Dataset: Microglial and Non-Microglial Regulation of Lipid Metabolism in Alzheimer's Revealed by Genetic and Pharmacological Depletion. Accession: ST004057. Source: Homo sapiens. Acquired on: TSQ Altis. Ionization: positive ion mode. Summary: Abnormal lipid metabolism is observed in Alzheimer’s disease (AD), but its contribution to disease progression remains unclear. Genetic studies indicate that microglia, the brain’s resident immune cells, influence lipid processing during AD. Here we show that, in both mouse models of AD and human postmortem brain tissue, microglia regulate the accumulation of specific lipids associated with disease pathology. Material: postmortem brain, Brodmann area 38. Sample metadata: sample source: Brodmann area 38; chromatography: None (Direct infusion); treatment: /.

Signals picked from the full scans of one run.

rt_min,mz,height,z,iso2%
0.04,517.3,8.3e5,-,-
0.06,769.6,7.0e4,-,-
